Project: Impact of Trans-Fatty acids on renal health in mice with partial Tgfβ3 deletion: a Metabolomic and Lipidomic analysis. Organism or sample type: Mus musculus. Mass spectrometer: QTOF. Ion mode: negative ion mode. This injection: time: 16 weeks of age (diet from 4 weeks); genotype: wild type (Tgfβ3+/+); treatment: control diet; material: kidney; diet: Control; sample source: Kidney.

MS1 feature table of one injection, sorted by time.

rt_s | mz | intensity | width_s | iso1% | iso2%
228 | 518.162 | 2.5e3 | 10 | 37 | -
229 | 580.234 | 3.5e3 | 10 | 34 | 28
229 | 504.182 | 3.5e3 | 9 | 43 | -
229 | 463.210 | 3.3e3 | 8 | 31 | -
229 | 625.232 | 2.5e3 | 14 | 51 | -
229 | 395.220 | 2.2e3 | 9 | 32 | -
229 | 489.208 | 1.9e3 | 9 | - | -
229 | 461.214 | 1.5e3 | 8 | - | -
229 | 666.218 | 1.1e3 | 8 | 49 | -
229 | 532.213 | 1.1e3 | 9 | - | -
230 | 579.229 | 1.7e3 | 9 | - | -
230 | 578.283 | 1.2e3 | 9 | - | -
230 | 611.256 | 1.2e3 | 13 | - | -
230 | 176.950 | 1.1e3 | 13 | - | -
231 | 490.171 | 1.7e3 | 13 | - | -
231 | 552.368 | 1.5e3 | 15 | - | -
232 | 228.991 | 2.9e3 | 414 | - | -
232 | 429.170 | 1.1e3 | 12 | - | -
233 | 465.208 | 2.8e3 | 9 | 35 | -
233 | 371.221 | 2.2e3 | 10 | - | -
233 | 389.209 | 1.3e3 | 10 | - | -
233 | 484.132 | 1.1e3 | 7 | - | -
233 | 405.174 | 1.0e3 | 11 | - | -
233 | 411.212 | 1.0e3 | 5 | - | -
234 | 470.161 | 3.5e3 | 9 | 29 | 19
234 | 413.212 | 2.6e3 | 9 | 22 | -
234 | 437.213 | 2.5e3 | 10 | - | -
234 | 618.216 | 1.8e3 | 9 | 61 | -
234 | 642.217 | 1.5e3 | 8 | - | -
234 | 433.191 | 1.4e3 | 7 | - | -
234 | 439.135 | 1.3e3 | 7 | - | -
234 | 508.214 | 1.3e3 | 9 | - | -
234 | 427.229 | 1.2e3 | 8 | - | -
234 | 460.132 | 1.1e3 | 5 | - | -
235 | 466.164 | 1.9e3 | 9 | 32 | 31
235 | 451.229 | 1.5e3 | 9 | - | -
235 | 442.164 | 1.4e3 | 6 | - | -
235 | 568.197 | 1.1e3 | 10 | - | -
237 | 244.977 | 1.5e3 | 63 | - | -
237 | 221.970 | 1.1e3 | 16 | - | -
238 | 546.282 | 3.7e3 | 22 | 32 | -
238 | 152.995 | 1.9e3 | 31 | - | -
239 | 623.218 | 3.6e3 | 26 | - | -
240 | 624.223 | 3.1e3 | 24 | - | -
240 | 636.350 | 2.1e3 | 19 | 47 | -
240 | 713.285 | 1.4e3 | 17 | 53 | -
240 | 292.983 | 1.2e3 | 29 | - | -
240 | 668.286 | 1.1e3 | 15 | 56 | -
242 | 349.242 | 1.1e3 | 11 | - | -
242 | 620.331 | 1.0e3 | 16 | - | -
248 | 262.859 | 1.5e3 | 63 | - | -
249 | 182.897 | 1.4e3 | 69 | - | -
251 | 506.326 | 1.3e3 | 12 | - | -
252 | 409.273 | 2.8e3 | 23 | - | -
255 | 221.971 | 1.2e3 | 9 | - | -
255 | 310.985 | 1.1e3 | 10 | - | -
258 | 235.925 | 2.0e3 | 35 | - | -
258 | 473.284 | 1.8e3 | 28 | 32 | -
258 | 256.012 | 1.1e3 | 170 | - | -
258 | 176.954 | 1.0e3 | 6 | - | -
261 | 299.259 | 1.1e3 | 15 | - | -
263 | 463.231 | 1.4e3 | 14 | - | -
263 | 418.164 | 1.4e3 | 11 | - | -
263 | 297.244 | 1.1e3 | 11 | - | -
264 | 357.172 | 2.5e3 | 11 | - | -
264 | 547.096 | 1.5e3 | 12 | - | -
264 | 385.192 | 1.4e3 | 13 | - | -
264 | 481.206 | 1.4e3 | 11 | - | -
264 | 442.168 | 1.3e3 | 10 | - | -
264 | 323.220 | 1.1e3 | 10 | - | -
264 | 467.191 | 1.1e3 | 10 | - | -
264 | 668.235 | 1.0e3 | 13 | - | -
264 | 520.198 | 1.0e3 | 10 | - | -
264 | 422.153 | 1.0e3 | 10 | - | -
265 | 389.213 | 3.0e3 | 10 | 23 | -
265 | 594.217 | 2.8e3 | 10 | 48 | -
265 | 403.228 | 2.3e3 | 8 | - | -
265 | 365.210 | 2.1e3 | 10 | - | -
265 | 460.213 | 1.8e3 | 12 | - | -
265 | 518.091 | 1.6e3 | 12 | 35 | 36
265 | 436.133 | 1.4e3 | 8 | - | -
265 | 437.232 | 1.3e3 | 10 | - | -
265 | 313.182 | 1.2e3 | 17 | - | -
265 | 510.161 | 1.2e3 | 10 | - | -
265 | 492.185 | 1.2e3 | 11 | - | -
265 | 656.395 | 1.1e3 | 5 | - | -
266 | 681.060 | 2.2e3 | 363 | - | -
266 | 391.135 | 1.4e3 | 12 | - | -
266 | 563.090 | 1.4e3 | 13 | 49 | -
266 | 549.101 | 1.1e3 | 11 | - | -
266 | 278.988 | 1.1e3 | 16 | - | -
267 | 551.088 | 1.6e3 | 26 | - | -
267 | 683.060 | 1.1e3 | 47 | - | -
269 | 194.989 | 2.3e3 | 161 | - | -
270 | 238.979 | 1.2e3 | 318 | - | -
274 | 452.287 | 1.4e3 | 21 | - | -
277 | 176.950 | 1.2e3 | 23 | - | -
281 | 221.971 | 1.2e3 | 6 | - | -
282 | 336.866 | 1.0e3 | 15 | - | -
283 | 502.224 | 2.1e3 | 10 | 31 | -
283 | 466.328 | 1.2e3 | 10 | - | -
286 | 181.992 | 1.7e3 | 71 | - | -
287 | 463.289 | 1.2e3 | 11 | - | -
288 | 256.954 | 1.6e3 | 35 | - | -
289 | 244.977 | 1.6e3 | 56 | - | -
291 | 420.846 | 1.2e3 | 95 | - | -
292 | 651.104 | 1.6e3 | 336 | - | -
293 | 625.105 | 1.0e3 | 202 | - | -
294 | 620.232 | 1.7e3 | 12 | 48 | -
294 | 383.189 | 1.0e3 | 9 | - | -
295 | 472.177 | 3.7e3 | 10 | - | -
295 | 417.224 | 3.4e3 | 11 | 24 | -
295 | 458.198 | 3.2e3 | 12 | 32 | -
295 | 415.228 | 1.9e3 | 11 | - | -
295 | 582.378 | 1.2e3 | 14 | - | -
296 | 443.224 | 2.6e3 | 10 | 35 | -
296 | 429.185 | 1.6e3 | 13 | - | -
296 | 429.244 | 1.4e3 | 10 | - | -
296 | 221.970 | 1.1e3 | 13 | - | -
296 | 349.238 | 1.0e3 | 13 | - | -
297 | 158.986 | 2.0e3 | 110 | - | -
297 | 411.207 | 1.4e3 | 11 | - | -
298 | 391.224 | 1.1e3 | 13 | - | -
298 | 255.944 | 1.1e3 | 22 | - | -
299 | 473.277 | 2.5e3 | 12 | 27 | -
299 | 340.985 | 1.4e3 | 231 | - | -
300 | 492.195 | 2.4e3 | 10 | 40 | 39
300 | 570.211 | 1.2e3 | 11 | - | -
300 | 336.860 | 1.1e3 | 8 | - | -
300 | 336.876 | 1.0e3 | 8 | - | -
302 | 680.059 | 3.5e3 | 389 | - | -
302 | 131.996 | 1.8e3 | 265 | - | -
303 | 239.905 | 1.9e3 | 398 | - | -
306 | 256.955 | 1.4e3 | 15 | - | -
306 | 388.969 | 1.1e3 | 338 | - | -
309 | 221.975 | 1.2e3 | 19 | - | -
312 | 256.934 | 1.5e3 | 60 | - | -
312 | 244.978 | 1.3e3 | 6 | - | -
312 | 331.265 | 1.2e3 | 12 | - | -
318 | 149.908 | 2.2e3 | 532 | - | -
319 | 221.974 | 1.1e3 | 16 | - | -
322 | 369.012 | 1.2e3 | 254 | - | -
322 | 292.983 | 1.2e3 | 60 | - | -
326 | 176.951 | 1.2e3 | 74 | - | -
328 | 336.866 | 1.0e3 | 36 | - | -
330 | 607.041 | 2.2e3 | 439 | - | -
331 | 420.845 | 1.0e3 | 46 | - | -
333 | 533.292 | 2.3e3 | 11 | - | -
333 | 185.884 | 1.2e3 | 161 | - | -
335 | 198.966 | 2.0e3 | 452 | - | -
335 | 244.975 | 1.4e3 | 30 | - | -
337 | 1115.990 | 1.1e3 | 458 | - | -
340 | 281.967 | 1.4e3 | 107 | - | -
342 | 278.987 | 1.2e3 | 121 | - | -
343 | 110.981 | 2.6e3 | 148 | - | -
348 | 376.951 | 1.2e3 | 85 | - | -
349 | 221.976 | 1.1e3 | 18 | - | -
349 | 292.986 | 1.1e3 | 8 | - | -
351 | 596.393 | 1.2e3 | 21 | - | -
353 | 152.899 | 1.6e3 | 141 | - | -
354 | 281.967 | 1.2e3 | 33 | - | -
354 | 299.026 | 1.1e3 | 256 | - | -
355 | 119.010 | 1.2e3 | 26 | - | -
356 | 180.900 | 2.4e3 | 694 | - | -
359 | 244.977 | 1.3e3 | 17 | - | -
364 | 222.982 | 1.1e3 | 75 | - | -
370 | 244.975 | 1.6e3 | 33 | - | -
371 | 151.923 | 1.7e3 | 124 | - | -
372 | 479.320 | 1.7e3 | 12 | - | -
374 | 131.897 | 1.2e3 | 133 | - | -
376 | 622.249 | 1.8e3 | 12 | 55 | -
376 | 446.195 | 1.2e3 | 13 | - | -
376 | 546.122 | 1.1e3 | 13 | - | -
377 | 474.193 | 3.8e3 | 13 | 30 | -
377 | 431.260 | 1.6e3 | 12 | - | -
377 | 385.201 | 1.3e3 | 14 | - | -
377 | 351.252 | 1.2e3 | 13 | - | -
377 | 488.245 | 1.1e3 | 12 | - | -
378 | 445.239 | 3.4e3 | 12 | 31 | -
378 | 417.243 | 1.7e3 | 14 | - | -
378 | 413.222 | 1.3e3 | 12 | - | -
379 | 670.029 | 1.6e3 | 324 | - | -
389 | 158.990 | 1.7e3 | 7 | - | -
390 | 158.979 | 1.7e3 | 7 | - | -
391 | 292.982 | 1.0e3 | 18 | - | -
393 | 281.968 | 1.3e3 | 34 | - | -
394 | 577.086 | 1.5e3 | 421 | - | -
402 | 221.948 | 2.5e3 | 195 | - | -
403 | 176.952 | 1.1e3 | 9 | - | -
404 | 100.952 | 2.1e3 | 25 | - | -
404 | 326.918 | 1.1e3 | 49 | - | -
405 | 420.845 | 1.2e3 | 66 | - | -
405 | 297.048 | 1.1e3 | 41 | - | -
405 | 402.976 | 1.1e3 | 230 | - | -
411 | 503.067 | 1.9e3 | 435 | - | -
411 | 727.118 | 1.1e3 | 192 | - | -
412 | 210.950 | 2.8e3 | 425 | - | -
412 | 222.981 | 1.1e3 | 41 | - | -
413 | 196.970 | 1.6e3 | 37 | - | -
420 | 176.951 | 1.4e3 | 151 | - | -
